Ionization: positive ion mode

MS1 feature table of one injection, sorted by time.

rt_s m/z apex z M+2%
818 144.982 1.4e1 - -
818 102.128 9.1e0 - -
819 245.885 1.8e1 - -
819 126.968 4.1e0 - -
819 108.022 4.1e0 - -
819 465.266 3.4e1 - -
819 113.017 3.3e1 - -
819 156.992 1.3e1 - -
820 196.001 6.1e0 - -
820 102.091 3.0e0 - -
820 111.580 3.0e0 - -
820 539.212 2.3e1 - -
820 101.972 5.1e0 - -
821 138.976 1.6e1 - -
821 270.099 1.5e1 - -
821 102.507 5.0e0 - -
822 144.986 1.2e1 - -
822 101.070 1.2e1 - -
822 312.262 2.2e1 - -
822 284.917 2.2e1 - -
822 153.964 1.2e1 - -
822 751.517 1.1e1 - -
823 447.251 2.1e1 - -
823 113.518 7.3e0 - -
824 271.102 7.1e0 - -
824 444.338 4.1e0 - -
825 186.981 3.6e1 - -
825 141.963 2.5e1 - -
825 142.994 1.7e1 - -
825 137.972 1.3e1 - -
825 117.966 1.2e1 - -
825 707.472 3.0e0 - -
825 112.520 3.2e1 - -
825 165.995 2.2e1 - -
826 114.020 9.1e0 - -
827 100.011 1.2e1 - -
827 102.508 4.1e0 - -
828 101.009 8.1e0 - -
828 101.966 7.1e0 - -
829 223.995 2.5e1 - -
829 101.512 1.2e1 - -
829 258.913 7.1e0 - -
829 284.919 2.1e1 - -
830 114.016 1.3e1 - -
831 158.963 2.4e1 - -
831 101.069 1.4e1 - -
831 447.256 9.9e0 - -
831 156.994 1.6e1 - -
831 790.587 1.0e1 - -
831 487.364 8.1e0 - -
831 389.819 6.1e0 - -
831 729.542 6.1e0 - -
832 286.921 7.1e0 - -
832 752.541 5.1e0 - -
832 284.911 2.1e1 - -
832 112.966 9.1e0 - -
833 282.908 6.1e0 - -
833 100.961 4.1e0 - -
833 133.929 3.0e0 - -
833 113.967 1.5e1 - -
834 138.978 1.5e1 - -
834 110.913 4.1e0 - -
834 115.199 2.0e0 - -
834 241.892 2.5e1 - -
834 161.975 6.1e0 - -
835 256.923 1.3e1 - -
835 124.974 4.1e0 - -
835 170.971 3.0e0 - -
835 578.550 3.0e0 - -
835 426.411 3.0e0 - -
835 158.968 2.6e1 - -
836 274.887 7.7e0 - -
836 182.195 7.1e0 - -
836 114.020 8.1e0 - -
836 672.524 7.1e0 - -
836 140.470 6.1e0 - -
836 112.271 2.0e0 - -
837 141.959 2.8e1 - -
837 124.962 1.1e1 - -
837 179.001 7.1e0 - -
837 622.662 3.0e0 - -
838 746.550 7.1e0 - -
838 393.820 3.0e0 - -
838 241.889 2.8e1 1 -
838 158.963 1.8e1 - -
838 167.994 6.1e0 - -
838 273.899 3.0e0 - -
839 223.993 3.3e1 - -
839 100.012 2.0e1 - -
839 117.965 1.5e1 - -
839 101.510 1.4e1 - -
839 578.181 4.1e0 - -
839 111.599 3.0e0 - -
841 182.966 3.5e1 - -
841 509.195 1.4e1 - -
841 101.013 1.1e1 - -
841 188.972 5.1e0 - -
841 297.087 3.5e1 - -
842 112.519 3.4e1 - -
842 282.918 1.0e1 - -
842 299.087 7.1e0 - -
842 620.968 5.1e0 - -
843 223.995 2.6e1 - -
843 539.207 2.1e1 - -
843 161.965 4.1e0 - -
843 245.887 2.6e1 - -
843 114.018 9.1e0 - -
843 430.092 8.1e0 - -
843 130.966 5.1e0 - -
844 508.202 2.9e1 - -
844 145.956 2.2e1 - -
844 117.966 1.0e1 - -
844 125.977 9.8e0 - -
844 115.968 2.8e1 - -
844 165.990 1.8e1 - -
844 752.526 6.1e0 - -
845 487.363 9.8e0 - -
845 497.166 9.1e0 - -
845 352.333 9.4e0 - -
845 102.126 9.1e0 - -
845 271.092 8.1e0 - -
845 147.958 8.1e0 - -
846 101.073 1.6e1 - -
846 154.973 1.5e1 - -
846 575.400 1.1e1 - -
846 110.020 2.6e1 - -
847 487.113 3.2e1 - -
847 746.552 1.1e1 - -
847 100.954 6.5e0 - -
847 494.179 2.7e1 - -
847 144.986 1.2e1 - -
847 137.969 8.1e0 - -
847 183.965 7.1e0 - -
848 117.960 1.0e1 - -
848 335.148 5.2e0 - -
849 466.273 3.1e1 - -
850 223.993 2.7e1 - -
850 154.963 1.4e1 - -
850 550.530 8.1e0 - -
850 483.278 1.8e1 - -
850 144.994 9.7e0 - -
850 114.018 7.6e0 - -
851 158.966 1.7e1 - -
853 102.511 5.1e0 - -
853 578.205 8.1e0 - -
853 178.991 6.1e0 - -
854 144.982 9.4e0 - -
854 641.107 8.1e0 - -
854 114.017 8.1e0 - -
855 115.965 2.4e1 - -
855 158.962 1.2e1 - -
855 101.011 1.1e1 - -
855 536.196 1.0e1 - -
855 526.438 1.4e1 - -
855 113.968 1.3e1 - -
855 147.950 7.1e0 - -
856 466.263 3.7e1 - -
856 270.107 3.3e1 - -
856 540.188 1.4e1 - -
857 154.969 1.7e1 - -
857 484.288 9.1e0 - -
857 223.995 3.1e1 - -
858 112.522 2.9e1 - -
858 245.885 2.3e1 - -
858 290.612 1.3e1 - -
858 352.324 9.1e0 - -
858 539.205 3.7e1 - -
858 311.262 3.7e1 - -
858 183.969 8.4e0 - -
859 271.102 1.4e1 - -
859 576.566 8.1e0 - -
859 158.968 2.3e1 - -
859 291.116 5.5e0 - -
859 102.509 4.1e0 - -
860 539.193 3.8e1 - -
860 145.962 2.6e1 - -
860 293.895 7.1e0 - -
860 480.450 6.2e0 - -
861 130.967 6.1e0 - -
861 443.331 1.7e1 - -
861 604.585 9.1e0 - -
862 408.376 1.1e1 - -
862 508.494 1.0e1 - -
862 624.663 5.1e0 - -
862 242.878 3.0e0 - -
862 313.896 8.1e0 - -
862 478.451 7.1e0 - -
863 102.096 4.1e0 - -
863 145.956 2.4e1 - -
863 142.996 2.3e1 - -
863 540.206 1.3e1 - -
864 140.999 3.4e1 - -
864 125.971 9.1e0 - -
864 102.126 7.1e0 - -
864 541.202 2.7e1 - -
864 100.011 1.7e1 - -
864 117.963 1.0e1 - -
864 270.602 9.1e0 - -
865 467.278 1.5e1 - -
865 149.024 7.1e0 - -
865 112.116 3.0e0 - -
865 142.988 2.4e1 - -
866 314.277 1.3e1 - -
866 182.964 3.1e1 - -
866 101.075 2.3e1 - -
866 367.205 1.4e1 - -
867 507.274 1.6e1 - -
867 367.186 1.2e1 - -
867 183.966 1.0e1 - -
867 115.969 2.0e1 - -
867 522.515 1.0e1 - -
867 614.484 6.1e0 - -
868 448.261 2.5e1 - -
868 101.510 1.5e1 - -
868 179.002 4.1e0 - -
869 539.207 3.1e1 - -
869 270.104 2.9e1 - -
869 158.964 2.1e1 - -
869 483.279 1.6e1 - -
869 271.102 1.8e1 - -
869 101.012 9.1e0 - -
869 125.973 7.1e0 - -
870 113.018 3.2e1 - -
871 311.260 3.0e1 - -
871 142.992 1.8e1 - -
871 100.961 8.2e0 - -
871 452.439 6.1e0 - -
871 284.915 3.2e1 - -
871 141.956 2.1e1 - -
871 442.456 3.0e0 - -
872 138.982 1.2e1 - -
872 641.112 9.1e0 - -
872 101.969 6.1e0 - -
872 109.524 5.1e0 - -
872 101.072 2.0e1 - -
872 154.966 9.1e0 - -
873 241.886 2.3e1 - -
873 560.531 7.1e0 - -
873 304.976 7.1e0 - -
873 115.965 2.7e1 - -
873 146.977 1.2e1 - -
873 928.228 5.1e0 - -
873 195.997 4.1e0 - -
873 454.792 3.0e0 - -
874 466.262 2.7e1 - -
874 524.517 1.0e1 - -
874 648.641 7.1e0 - -
874 466.273 3.1e1 - -
874 256.270 3.0e1 - -
874 256.921 1.2e1 - -
875 539.199 3.2e1 - -
875 102.130 1.4e1 - -
875 124.964 7.1e0 - -
875 505.256 2.9e1 - -
875 128.953 1.0e1 - -
875 506.478 7.1e0 - -
876 606.618 9.1e0 - -
876 113.520 8.0e0 - -
876 101.075 2.4e1 - -
876 142.992 2.4e1 - -
876 636.625 8.1e0 - -
877 185.991 7.5e0 - -
877 687.134 6.1e0 - -
877 522.497 1.1e1 - -
877 542.194 1.0e1 - -
877 270.609 5.1e0 - -
878 505.264 2.9e1 - -
878 149.024 7.1e0 - -
878 541.541 5.1e0 - -
878 140.469 5.1e0 - -
879 659.298 1.6e1 - -
879 103.958 6.1e0 - -
879 101.071 2.4e1 - -
880 466.269 2.4e1 - -
881 641.122 8.7e0 - -
881 596.608 1.1e1 - -
881 161.982 7.1e0 - -
882 448.254 2.3e1 - -
882 482.464 1.3e1 - -
882 520.506 9.1e0 - -
882 560.509 8.5e0 - -
882 293.895 8.1e0 - -
882 102.128 1.6e1 - -
882 113.965 1.3e1 - -
882 480.453 9.1e0 - -
883 100.955 1.0e1 - -
883 247.883 7.1e0 - -
883 537.192 7.1e0 - -
883 579.186 5.1e0 - -
883 110.930 4.1e0 - -
884 648.633 6.1e0 - -
884 606.604 1.3e1 - -
884 101.010 1.2e1 - -
884 620.629 1.0e1 - -
884 715.185 6.1e0 - -
885 541.196 2.5e1 - -
885 577.544 6.1e0 - -
885 223.989 2.9e1 - -
885 285.927 1.0e1 - -
885 612.654 6.1e0 - -
886 101.971 8.1e0 - -
886 466.278 1.8e1 - -
886 580.579 1.2e1 - -
886 202.996 4.1e0 - -
887 256.917 1.5e1 - -
887 470.463 9.7e0 - -
887 512.521 7.1e0 - -
887 314.285 6.8e0 - -
887 541.206 3.0e1 - -
887 637.308 2.4e1 - -
887 494.472 2.1e1 - -
887 271.096 1.2e1 - -
887 554.477 7.1e0 - -
887 468.284 5.1e0 - -
887 422.362 4.1e0 - -
888 448.252 2.0e1 - -
888 115.970 1.8e1 - -
888 540.210 9.1e0 - -
888 633.613 6.1e0 - -
888 103.966 5.1e0 - -
888 639.148 1.9e1 - -
888 592.590 1.5e1 - -
888 537.527 9.1e0 - -
888 102.508 5.8e0 - -
889 541.199 2.2e1 - -
889 102.132 1.8e1 - -
889 101.013 1.3e1 - -
889 555.565 8.2e0 - -
889 242.887 5.1e0 - -
889 188.984 5.1e0 - -
890 564.559 1.6e1 - -
890 609.628 9.4e0 - -
890 186.988 3.6e1 - -
891 313.277 3.7e1 - -
891 283.288 1.0e1 - -
891 617.571 7.1e0 - -
891 468.465 7.1e0 - -
891 145.958 3.1e1 - -
891 440.429 6.1e0 - -
891 584.627 4.6e0 - -
892 550.547 1.4e1 - -
892 453.782 1.4e1 - -
892 565.574 6.1e0 - -
892 144.989 2.6e1 - -
892 634.626 1.3e1 - -
892 596.622 1.0e1 - -
892 101.964 8.1e0 - -
893 102.127 9.4e0 - -
893 537.204 9.1e0 - -
893 240.893 6.1e0 - -
893 223.991 3.8e1 - -
894 715.241 7.1e0 - -
895 114.016 2.1e1 - -
895 642.598 1.2e1 - -
895 146.986 1.1e1 - -
895 563.566 9.1e0 - -
895 102.508 7.1e0 - -
895 541.198 2.3e1 - -
895 125.971 8.1e0 - -
895 544.514 8.1e0 - -
896 142.991 2.4e1 - -
896 113.517 9.1e0 - -
896 553.547 8.1e0 - -
897 138.979 1.9e1 - -
897 256.922 2.1e1 - -
897 576.546 1.0e1 - -
898 100.014 2.9e1 - -
898 568.575 1.4e1 - -
898 113.968 1.4e1 - -
898 185.986 1.2e1 - -
898 492.456 1.0e1 - -
899 114.020 1.6e1 - -
899 520.492 1.6e1 - -
899 496.499 1.5e1 - -
899 282.286 1.3e1 - -
899 565.551 7.1e0 - -
899 607.611 6.1e0 - -
899 241.886 2.5e1 - -
899 561.534 7.1e0 - -
899 704.712 6.9e0 - -
899 543.169 5.1e0 - -
900 494.475 2.0e1 - -
900 183.968 1.2e1 - -
900 138.983 2.5e1 - -
900 311.261 1.8e1 - -
900 552.549 1.7e1 - -
900 596.609 1.6e1 - -
900 579.564 8.1e0 - -
900 470.472 7.1e0 - -
901 580.582 1.6e1 - -
901 101.968 1.1e1 - -
901 592.585 2.0e1 - -
901 536.528 1.9e1 - -
901 523.499 9.1e0 - -
901 583.592 7.1e0 - -
901 109.520 5.1e0 - -
902 447.262 3.1e1 - -
902 546.509 1.6e1 - -
902 137.970 1.6e1 - -
902 540.544 1.5e1 - -
